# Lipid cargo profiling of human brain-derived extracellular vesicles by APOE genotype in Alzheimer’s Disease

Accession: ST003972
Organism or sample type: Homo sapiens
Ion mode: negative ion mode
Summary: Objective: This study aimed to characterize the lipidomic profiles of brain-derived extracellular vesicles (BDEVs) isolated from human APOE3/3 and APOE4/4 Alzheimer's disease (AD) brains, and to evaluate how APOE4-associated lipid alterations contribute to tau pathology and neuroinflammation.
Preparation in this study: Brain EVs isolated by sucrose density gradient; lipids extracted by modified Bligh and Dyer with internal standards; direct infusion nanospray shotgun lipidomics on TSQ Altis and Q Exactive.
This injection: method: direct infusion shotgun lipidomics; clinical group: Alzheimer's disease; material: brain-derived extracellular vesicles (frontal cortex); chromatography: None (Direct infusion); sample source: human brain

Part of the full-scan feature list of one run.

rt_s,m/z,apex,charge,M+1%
7,680.576,3.8e5,-,-
7,849.662,3.1e5,1,49
7,774.530,2.4e5,-,-
7,846.640,2.3e5,-,-
7,818.550,2.1e5,-,-
7,865.655,2.0e5,-,-
7,859.534,1.9e5,-,-
7,809.517,1.7e5,-,-
7,765.569,3.0e6,1,46
7,628.544,1.5e6,1,42
7,572.482,1.2e6,-,-
7,656.576,8.9e5,1,44
7,820.564,6.5e5,-,-
7,792.532,6.5e5,-,-
7,793.600,6.0e5,1,46
7,700.529,4.1e5,-,-
7,844.563,3.9e5,1,39
7,761.517,3.7e5,-,-
7,657.524,3.5e5,-,-
7,740.501,2.8e5,-,-
7,821.631,2.8e5,-,-
7,763.553,2.7e5,1,59
7,655.508,2.2e5,-,-
7,825.580,2.2e5,-,-
7,846.661,2.1e5,-,-
7,798.552,2.0e5,-,-
7,696.607,1.8e5,-,-
7,786.567,1.5e5,-,-
7,918.667,1.4e5,-,-
8,777.566,2.0e5,-,-
8,833.519,2.1e5,-,-
9,802.522,2.4e5,-,-
9,728.562,2.0e5,-,-
9,751.529,1.8e5,-,-
12,758.535,3.1e5,-,-
12,836.580,1.9e5,-,-
13,786.530,2.3e6,1,45
13,701.513,1.1e6,-,-
13,601.323,9.5e5,-,-
13,760.514,8.7e5,-,-
13,671.268,8.4e5,-,-
13,748.523,4.2e5,-,-
13,813.549,3.8e5,-,-
13,673.482,3.7e5,-,-
13,747.498,3.6e5,-,-
13,815.565,3.5e5,-,-
13,796.562,3.1e5,-,-
13,739.441,2.8e5,1,48
13,800.546,2.7e5,-,-
13,693.472,2.6e5,-,-
13,849.549,1.9e5,-,-
13,809.552,1.9e5,-,-
13,866.592,1.8e5,-,-
13,745.559,1.6e5,-,-
13,818.531,1.6e5,-,-
13,814.525,1.5e5,-,-
13,880.498,1.5e5,-,-
14,673.264,2.4e5,-,-
14,701.532,1.7e5,-,-
15,840.570,1.9e5,-,-
17,762.522,1.9e5,-,-
18,680.511,2.6e5,-,-
18,844.609,1.6e5,-,-
20,788.545,1.2e7,1,47
20,814.562,7.0e5,-,-
20,773.535,5.4e5,-,-
20,702.517,4.9e5,-,-
20,699.497,3.5e5,-,-
20,802.561,3.2e5,-,-
20,784.551,3.2e5,1,59
20,888.565,2.8e5,-,-
20,848.545,2.7e5,-,-
20,655.334,2.4e5,-,-
20,852.576,2.1e5,-,-
20,670.592,2.1e5,-,-
20,780.517,1.6e5,-,-
20,769.504,1.5e5,-,-
20,801.548,1.5e5,-,-
20,898.509,1.5e5,-,-
20,816.577,6.8e5,-,-
20,824.546,4.3e5,1,52
20,808.550,3.7e5,-,-
20,842.593,2.7e5,-,-
20,771.518,2.4e5,-,-
20,749.534,2.4e5,-,-
20,759.519,2.2e5,-,-
20,681.579,1.9e5,-,-
20,674.485,1.6e5,-,-
22,796.561,3.4e5,-,-
23,918.668,1.4e5,-,-
26,811.532,5.3e5,-,-
26,882.514,2.0e5,-,-
26,840.572,1.9e5,-,-
26,871.518,1.5e5,-,-
27,817.580,3.3e5,-,-
30,672.271,2.8e5,-,-
30,832.550,1.5e5,-,-
30,748.501,1.4e5,-,-
31,888.565,2.4e5,-,-
31,817.536,1.9e5,-,-
